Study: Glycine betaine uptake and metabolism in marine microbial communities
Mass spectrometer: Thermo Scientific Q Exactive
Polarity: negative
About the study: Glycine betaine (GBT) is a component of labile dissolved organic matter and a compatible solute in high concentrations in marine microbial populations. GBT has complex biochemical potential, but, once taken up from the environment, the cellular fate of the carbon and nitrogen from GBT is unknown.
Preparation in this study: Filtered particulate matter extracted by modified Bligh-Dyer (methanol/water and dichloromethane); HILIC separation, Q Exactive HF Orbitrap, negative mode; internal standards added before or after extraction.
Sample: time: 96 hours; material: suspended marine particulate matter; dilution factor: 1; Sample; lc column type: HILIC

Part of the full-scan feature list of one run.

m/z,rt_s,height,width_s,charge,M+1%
107.0352,5,6.8e6,4,-,-
83.0239,5,5.2e6,4,-,-
80.9640,5,4.9e6,11,-,-
145.0506,5,2.7e6,4,-,-
68.0129,5,2.6e6,4,-,-
99.9246,5,2.3e6,5,-,-
131.0347,5,2.1e6,6,-,-
136.0506,5,1.9e6,5,-,-
122.0349,5,1.9e6,4,-,-
82.0286,5,1.6e6,4,-,-
157.0507,5,1.1e6,6,-,-
171.0664,5,9.6e5,6,-,-
134.8937,7,4.8e7,4,-,-
96.9590,7,2.6e7,3,-,-
136.8908,7,1.6e7,4,-,-
135.9441,7,8.3e6,4,-,-
112.9845,7,7.4e6,4,-,-
114.9353,7,7.3e6,4,-,-
118.9410,7,5.5e6,4,-,-
121.0285,7,5.3e6,3,-,-
135.8938,7,5.2e6,4,-,-
122.9665,7,3.4e6,5,-,-
115.0390,7,3.3e6,3,-,-
137.9396,7,3.2e6,4,-,-
165.0186,7,3.1e6,8,-,-
117.0182,7,3.1e6,11,-,-
132.8993,7,2.3e6,4,-,-
85.9984,7,2.0e6,5,-,-
178.8436,7,1.9e6,4,-,-
265.1483,7,1.9e6,4,-,-
68.9945,7,1.8e6,4,-,-
188.9388,7,1.8e6,20,-,-
137.8909,7,1.6e6,4,-,-
129.0547,7,1.4e6,3,-,-
242.1763,7,1.4e6,4,-,-
84.9895,7,1.2e6,5,-,-
143.0704,7,1.1e6,4,-,-
98.9548,7,1.1e6,5,-,-
78.9177,7,9.2e5,4,-,-
157.0862,7,9.2e5,4,-,-
171.1021,7,9.1e5,4,-,-
138.0186,7,8.8e5,3,-,-
161.9129,7,8.3e5,4,-,-
61.9871,8,4.6e7,4,-,-
89.0232,8,3.8e6,5,-,-
60.0160,8,3.7e6,4,-,-
75.0075,8,3.4e6,13,-,-
255.2331,8,3.0e6,6,1,16
283.2645,8,2.7e6,7,1,21
88.0028,8,2.6e6,4,-,-
174.0316,8,2.1e6,4,-,-
115.0026,8,2.1e6,7,-,-
61.0167,8,1.2e6,4,-,-
103.0389,8,1.1e6,6,-,-
80.9157,8,1.1e6,4,-,-
98.0236,8,9.9e5,14,-,-
72.9919,8,9.7e5,8,-,-
73.0283,8,8.6e5,16,-,-
106.0399,9,1.4e7,4,-,-
82.0399,9,1.2e6,4,-,-
92.0242,9,1.1e6,4,-,-
162.9593,10,1.6e6,22,-,-
166.9566,10,8.6e5,25,-,-
60.0079,11,2.9e6,128,-,-
228.9317,11,1.3e6,25,-,-
80.0105,11,9.7e5,7,-,-
60.9829,12,1.1e6,9,-,-
134.8938,13,1.7e6,4,-,-
80.9640,15,2.1e6,27,-,-
61.0000,15,1.1e6,14,-,-
86.0236,15,1.0e6,44,-,-
106.0399,22,2.1e7,4,1,6
83.0239,22,4.1e6,4,-,-
107.0352,22,4.0e6,4,-,-
109.0396,22,3.4e6,4,-,-
65.0133,22,2.8e6,4,-,-
91.0290,22,2.7e6,4,-,-
82.0399,22,2.6e6,4,-,-
132.0557,22,2.1e6,4,-,-
92.0242,22,1.9e6,4,-,-
145.0511,22,1.8e6,5,-,-
68.0130,22,1.1e6,5,-,-
82.0286,22,1.1e6,4,-,-
136.0507,22,1.0e6,5,-,-
148.0507,22,9.9e5,5,-,-
133.0509,22,9.8e5,4,-,-
121.0508,22,9.5e5,4,-,-
120.0556,22,9.5e5,5,-,-
130.0400,22,9.0e5,10,-,-
105.0447,22,8.9e5,4,-,-
81.0446,22,8.6e5,5,-,-
117.9276,23,2.2e6,47,-,-
60.9830,24,1.3e6,14,-,-
106.0399,26,1.1e7,4,-,-
120.0556,26,8.6e5,4,-,-
61.0009,30,1.2e6,5,-,-
60.9832,31,1.2e6,6,-,-
106.0399,35,1.9e7,4,1,4
107.0352,35,3.8e6,4,-,-
109.0396,35,2.6e6,4,-,-
